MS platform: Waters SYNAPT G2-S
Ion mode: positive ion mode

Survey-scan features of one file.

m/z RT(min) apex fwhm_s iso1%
188.129 0.98 4.9e2 24 -
215.139 1.04 2.1e3 20 -
311.075 1.04 2.0e3 12 -
240.109 1.04 1.9e3 16 -
239.101 1.04 1.8e3 20 -
383.095 1.04 1.7e3 23 -
224.067 1.04 1.5e3 16 -
190.017 1.04 1.4e3 20 -
366.041 1.04 1.3e3 23 -
173.962 1.04 9.9e2 20 -
227.139 1.04 9.5e2 15 -
172.098 1.04 9.1e2 20 -
131.951 1.04 4.3e2 44 -
178.051 1.04 3.4e2 20 -
181.098 1.10 1.9e3 25 -
194.081 1.10 1.8e3 20 -
204.064 1.10 1.7e3 15 -
163.087 1.10 1.0e3 20 -
322.038 1.10 1.0e3 20 -
218.988 1.10 8.9e2 25 -
339.094 1.10 8.6e2 16 -
213.124 1.10 7.8e2 28 -
311.124 1.10 7.7e2 15 -
274.166 1.10 6.4e2 20 -
195.112 1.10 5.9e2 20 -
171.149 1.10 5.6e2 51 -
395.059 1.10 5.1e2 16 -
288.123 1.18 1.6e3 20 -
182.045 1.18 1.6e3 16 -
213.088 1.18 1.4e3 16 -
143.035 1.18 1.2e3 20 -
167.032 1.18 1.2e3 25 -
267.078 1.18 1.1e3 20 -
229.032 1.18 9.4e2 36 -
294.103 1.18 7.8e2 25 -
152.057 1.18 7.3e2 13 -
183.078 1.18 4.7e2 28 -
253.116 1.23 1.8e3 16 -
164.108 1.23 1.8e3 16 -
156.139 1.23 1.5e3 16 -
153.055 1.23 1.5e3 21 -
300.051 1.23 1.3e3 16 -
237.087 1.23 9.7e2 28 -
149.072 1.23 8.9e2 20 -
271.039 1.23 5.5e2 25 -
226.107 1.23 5.1e2 20 -
242.103 1.23 4.3e2 23 -
193.930 1.23 4.1e2 36 -
293.072 1.23 4.0e2 28 -
243.042 1.31 1.6e3 12 -
185.093 1.31 1.2e3 20 -
196.097 1.31 1.1e3 36 -
104.071 1.31 1.1e3 16 -
281.076 1.31 8.6e2 23 -
164.931 1.31 8.4e2 16 -
165.017 1.31 7.7e2 16 -
301.053 1.31 6.3e2 21 -
395.080 1.31 5.9e2 25 -
142.948 1.31 3.7e2 28 -
196.964 1.31 3.3e2 25 -
199.059 1.37 1.8e3 16 -
160.134 1.37 1.5e3 13 -
185.042 1.37 1.2e3 33 -
167.088 1.37 1.1e3 36 -
144.992 1.37 3.8e2 35 -
205.053 1.45 1.8e3 20 -
187.058 1.45 1.6e3 20 -
108.045 1.45 1.2e3 20 -
159.066 1.45 1.1e3 25 -
159.958 1.45 4.3e2 20 -
194.939 1.45 3.9e2 23 -
179.058 1.45 3.6e2 23 -
181.934 1.45 3.3e2 20 -
148.040 1.51 1.8e3 25 -
244.061 1.51 1.6e3 44 -
132.044 1.51 1.4e3 12 -
195.913 1.51 1.4e3 31 -
322.040 1.51 1.4e3 20 -
190.934 1.51 1.2e3 23 -
137.988 1.51 1.1e3 45 -
268.911 1.51 9.7e2 23 -
167.918 1.51 7.4e2 23 -
112.957 1.51 6.8e2 31 -
208.944 1.51 6.8e2 15 -
218.929 1.51 5.7e2 25 -
243.053 1.51 5.1e2 20 -
327.047 1.51 5.1e2 20 -
209.941 1.51 4.7e2 23 -
117.936 1.51 4.2e2 28 -
126.972 1.51 4.0e2 31 -
242.046 1.56 2.0e3 15 -
254.047 1.56 1.4e3 20 -
413.265 1.56 1.0e3 43 -
155.003 1.56 7.3e2 12 -
151.923 1.56 6.0e2 33 -
130.967 1.56 5.7e2 31 -
139.989 1.56 4.5e2 31 -
136.050 1.56 4.2e2 25 -
122.025 1.64 1.8e3 12 -
113.965 1.64 1.3e3 48 -
189.039 1.70 1.6e3 28 -
156.064 1.70 1.6e3 16 -
132.066 1.78 2.0e3 17 -
124.040 1.78 2.0e3 25 -
253.068 1.78 1.7e3 37 -
213.088 1.78 1.3e3 12 -
140.070 1.84 2.1e3 61 -
251.101 1.84 1.7e3 20 -
226.070 1.84 1.5e3 24 -
214.108 1.84 1.2e3 32 -
369.081 1.92 2.0e3 25 -
222.113 1.92 1.6e3 37 -
415.120 1.92 1.6e3 20 -
241.120 1.92 1.3e3 29 -
206.118 1.92 1.2e3 24 -
286.073 1.98 2.1e3 29 -
225.124 1.98 2.0e3 46 -
218.081 1.98 2.0e3 20 -
236.128 1.98 1.8e3 33 -
234.113 1.98 1.6e3 24 -
259.079 1.98 1.6e3 29 -
422.144 1.98 1.6e3 17 -
436.123 1.98 1.5e3 24 -
412.124 1.98 1.4e3 29 -
210.076 1.98 1.3e3 29 -
368.101 1.98 1.3e3 29 -
199.096 2.04 2.1e3 24 -
437.105 2.04 2.1e3 25 -
206.081 2.04 1.9e3 46 -
246.113 2.04 1.6e3 29 -
133.065 2.04 1.6e3 54 -
121.065 2.04 1.4e3 49 -
264.124 2.04 1.4e3 29 -
252.123 2.04 1.4e3 24 -
205.048 2.04 1.4e3 34 -
249.123 2.04 1.3e3 21 -
408.129 2.04 1.3e3 25 -
427.122 2.04 8.8e2 41 -
119.086 2.12 2.1e3 13 -
211.096 2.12 1.9e3 32 -
279.086 2.12 1.6e3 71 -
168.103 2.12 1.6e3 37 -
396.129 2.12 1.2e3 37 -
441.135 2.12 1.2e3 61 -
161.097 2.18 1.8e3 32 -
165.091 2.18 1.6e3 57 -
189.092 2.18 1.4e3 61 -
288.125 2.18 1.0e3 44 -
337.089 2.26 1.9e3 20 -
313.127 2.26 9.1e2 20 -
247.096 2.40 1.9e3 41 -
182.059 2.40 1.9e3 16 -
191.144 2.40 1.2e3 24 -
271.096 2.40 8.6e2 34 -
443.153 2.46 1.9e3 49 -
469.204 2.46 1.9e3 79 -
141.092 2.46 1.8e3 15 -
249.146 2.46 1.4e3 20 -
203.070 2.46 1.2e3 40 -
424.164 2.46 1.2e3 29 -
453.136 2.46 1.1e3 24 -
373.148 2.52 1.9e3 45 -
291.121 2.52 1.9e3 15 -
277.107 2.52 1.8e3 20 -
304.118 2.52 1.6e3 37 -
283.152 2.52 1.4e3 15 -
417.172 2.52 1.1e3 29 -
177.092 2.52 9.5e2 57 -
463.121 2.60 2.0e3 37 -
105.071 2.60 2.0e3 70 -
261.073 2.60 1.7e3 24 -
306.098 2.60 1.6e3 17 -
235.096 2.60 1.5e3 61 -
433.111 2.60 1.1e3 37 -
323.110 2.66 1.8e3 37 -
453.173 2.66 1.7e3 24 -
298.165 2.66 1.6e3 37 -
303.085 2.66 1.2e3 45 -
353.158 2.66 1.1e3 32 -
195.101 2.66 1.0e3 57 -
165.055 2.66 7.7e2 49 -
175.075 2.74 1.5e3 25 -
145.065 2.74 1.4e3 29 -
163.113 2.74 1.1e3 50 -
447.126 2.74 1.0e3 49 -
337.164 2.74 1.0e3 57 -
173.097 2.74 9.8e2 57 -
201.164 2.74 8.3e2 32 -
161.133 2.74 8.3e2 37 -
315.125 2.88 2.0e3 28 -
281.137 2.94 2.1e3 24 -
343.136 2.94 1.7e3 42 -
263.126 2.94 8.3e2 37 -
251.163 2.94 7.1e2 28 -
297.131 2.94 6.5e2 52 -
219.175 2.94 4.8e2 57 -
463.120 3.00 1.9e3 15 -
455.224 3.00 1.9e3 24 -
301.075 3.00 1.0e3 32 -
353.120 3.08 2.0e3 32 -
399.165 3.08 1.8e3 21 -
351.105 3.08 1.7e3 20 -
405.115 3.08 1.6e3 24 -
201.124 3.08 1.5e3 42 -
311.183 3.08 1.1e3 17 -
467.152 3.08 1.1e3 74 -
279.157 3.08 4.3e2 40 -
229.157 3.08 3.8e2 37 -
277.145 3.08 3.7e2 37 -
295.188 3.14 1.7e3 28 -
429.114 3.14 1.2e3 33 -
217.085 3.14 1.0e3 24 -
454.213 3.14 8.0e2 25 -
261.111 3.14 7.9e2 110 -
289.106 3.14 7.2e2 41 -
157.101 3.14 4.7e2 48 -
409.146 3.21 2.0e3 25 -
153.056 3.21 1.6e3 28 -
465.174 3.21 1.4e3 20 -
252.124 3.21 1.2e3 45 -
219.138 3.21 1.1e3 53 -
232.100 3.21 6.8e2 57 -
275.162 3.21 6.5e2 21 -
269.914 3.21 3.4e2 20 -
253.105 3.27 2.1e3 20 -
391.137 3.27 4.2e2 25 -
287.147 3.35 1.4e3 33 -
136.932 3.35 1.3e3 50 -
301.077 3.35 1.0e3 43 -
229.142 3.35 9.1e2 28 -
293.173 3.35 7.2e2 33 -
233.154 3.35 6.1e2 48 -
175.149 3.35 5.9e2 28 -
448.253 3.41 1.2e3 23 -
259.096 3.41 1.1e3 36 -
371.167 3.41 1.0e3 16 -
223.061 3.41 8.1e2 36 -
447.197 3.41 8.1e2 28 -
203.071 3.41 7.5e2 35 -
279.120 3.41 6.5e2 20 -
187.076 3.41 3.8e2 33 -
295.152 3.47 2.0e3 32 -
469.178 3.47 1.9e3 32 -
231.064 3.47 1.5e3 15 -
239.127 3.47 1.1e3 28 -
431.095 3.47 6.2e2 28 -
250.113 3.55 1.7e3 23 -
309.168 3.55 1.3e3 45 -
330.137 3.55 1.3e3 33 -
307.153 3.55 1.2e3 25 -
371.132 3.55 1.2e3 45 -
272.092 3.55 1.1e3 28 -
277.142 3.55 5.7e2 25 -
365.120 3.61 9.8e2 16 -
336.182 3.61 5.9e2 28 -
377.084 3.69 1.5e3 20 -
153.055 3.69 1.3e3 20 -
203.107 3.69 1.3e3 23 -
221.117 3.69 1.1e3 48 -
401.142 3.69 1.1e3 28 -
271.096 3.69 5.7e2 56 -
379.099 3.74 2.1e3 13 -
405.115 3.74 1.8e3 36 -
298.050 3.74 1.8e3 28 -
229.084 3.74 1.8e3 28 -
477.137 3.74 1.7e3 28 -
167.107 3.74 1.7e3 16 -
173.080 3.74 1.3e3 25 -
413.214 3.82 2.1e3 15 -
199.181 3.82 2.0e3 12 -
443.153 3.82 1.8e3 36 -
421.110 3.82 1.3e3 15 -
221.154 3.82 4.9e2 45 -
252.129 3.82 4.9e2 28 -
191.144 3.88 1.8e3 25 -
173.133 3.88 1.6e3 15 -
369.117 3.88 5.9e2 48 -
187.128 3.88 4.4e2 68 -
423.127 3.94 1.7e3 28 -
241.142 3.94 1.3e3 28 -
411.127 3.94 5.9e2 45 -
471.183 4.02 1.4e3 16 -
285.076 4.02 8.8e2 25 -
129.071 4.02 3.2e2 28 -
303.123 4.07 1.4e3 13 -
289.104 4.07 9.8e2 56 -
245.117 4.07 7.9e2 36 -
452.197 4.07 6.4e2 53 -
303.075 4.07 4.0e2 48 -
101.941 4.07 3.3e2 124 -
133.066 4.15 1.6e3 16 -
455.191 4.15 1.3e3 56 -
333.130 4.15 1.2e3 40 -
235.094 4.15 6.4e2 68 -
252.045 4.15 3.6e2 20 -
233.117 4.21 1.4e3 28 -
523.250 4.21 9.0e2 16 -
215.107 4.21 4.5e2 33 -
382.072 4.29 2.1e3 45 -
205.123 4.29 2.1e3 20 -
171.081 4.29 2.0e3 25 -
201.128 4.29 2.0e3 28 -
143.086 4.29 1.8e3 25 -
128.063 4.29 1.7e3 25 -
177.128 4.29 1.4e3 28 -
109.102 4.29 1.2e3 36 -
235.097 4.29 1.1e3 20 -
157.101 4.29 1.1e3 45 -
117.070 4.29 1.0e3 32 -
232.997 4.29 1.0e3 48 -
161.133 4.29 9.4e2 33 -
281.137 4.29 7.5e2 33 -
151.113 4.29 7.4e2 36 -
155.086 4.29 5.4e2 28 -
486.231 4.29 5.3e2 28 -
479.191 4.29 5.0e2 33 -
152.987 4.29 4.7e2 48 -
354.228 4.35 2.1e3 15 -
149.133 4.35 1.5e3 15 -
435.128 4.35 1.4e3 23 -
195.139 4.35 1.1e3 20 -
469.204 4.35 6.7e2 28 -
259.093 4.35 6.0e2 28 -
321.169 4.35 4.6e2 28 -
451.155 4.41 1.8e3 28 -
191.072 4.41 8.0e2 40 -
253.142 4.49 2.1e3 36 -
233.153 4.49 1.3e3 16 -
203.070 4.49 9.8e2 16 -
223.576 4.49 6.8e2 16 -
307.152 4.49 4.9e2 32 -
110.977 4.49 4.4e2 41 -
427.197 4.49 3.5e2 28 -
287.918 4.49 3.3e2 25 -
147.117 4.55 1.9e3 32 -
231.137 4.55 1.7e3 21 -
229.124 4.55 1.3e3 16 -
356.243 4.55 1.2e3 16 -
205.084 4.55 4.3e2 23 -
221.117 4.55 4.3e2 49 -
488.249 4.55 3.2e2 40 -
282.223 4.55 2.6e2 31 -
163.076 4.62 1.6e3 21 -
235.132 4.62 1.4e3 28 -
453.211 4.62 1.2e3 36 -
297.168 4.62 1.0e3 25 -
167.918 4.68 1.6e3 87 -
191.941 4.68 1.6e3 127 -
411.199 4.68 1.4e3 20 -
147.081 4.68 1.1e3 16 -
311.183 4.68 5.3e2 20 -
222.960 4.68 4.8e2 112 -
179.107 4.68 4.2e2 28 -
279.121 4.76 1.2e3 28 -
191.934 4.76 5.7e2 33 -
207.105 4.76 5.6e2 80 -
193.133 4.76 5.4e2 68 -
486.237 4.76 5.0e2 28 -
150.915 4.76 4.0e2 76 -
245.895 4.82 2.0e3 104 -
457.204 4.82 1.6e3 33 -
130.967 4.82 1.3e3 197 -
236.939 4.82 1.3e3 147 -
269.911 4.82 8.5e2 96 -
246.895 4.82 4.8e2 89 -
193.917 4.82 4.1e2 76 -
138.964 4.82 2.4e2 35 -
195.931 4.82 2.1e2 36 -
385.147 4.88 1.7e3 20 24
360.240 4.88 9.7e2 15 -
142.967 4.88 9.2e2 48 -
286.921 4.88 8.4e2 100 -
265.108 4.88 5.5e2 20 -
173.081 4.88 4.2e2 59 -
285.881 4.88 3.5e2 43 -
243.899 4.88 3.0e2 23 -
232.985 4.88 2.9e2 84 -
251.910 4.88 2.8e2 31 -
545.285 4.88 2.6e2 25 -
203.107 4.95 2.1e3 16 -
125.987 4.95 8.4e2 165 -
309.937 4.95 7.1e2 160 -
227.885 4.95 6.6e2 140 -
289.107 4.95 5.8e2 33 -
223.907 4.95 5.1e2 69 -
214.918 4.95 4.7e2 116 -
270.911 4.95 4.1e2 49 -
341.033 4.95 3.7e2 20 -
370.224 5.01 1.9e3 16 -
151.076 5.01 1.6e3 20 -
149.097 5.01 1.2e3 20 -
311.084 5.01 1.1e3 24 -
131.087 5.01 1.1e3 16 -
173.097 5.01 1.1e3 28 -
125.097 5.01 1.1e3 21 -
153.020 5.01 9.4e2 16 -
305.102 5.01 6.9e2 24 -
167.107 5.01 6.4e2 23 -
207.070 5.01 3.4e2 36 -
251.903 5.01 3.1e2 28 -
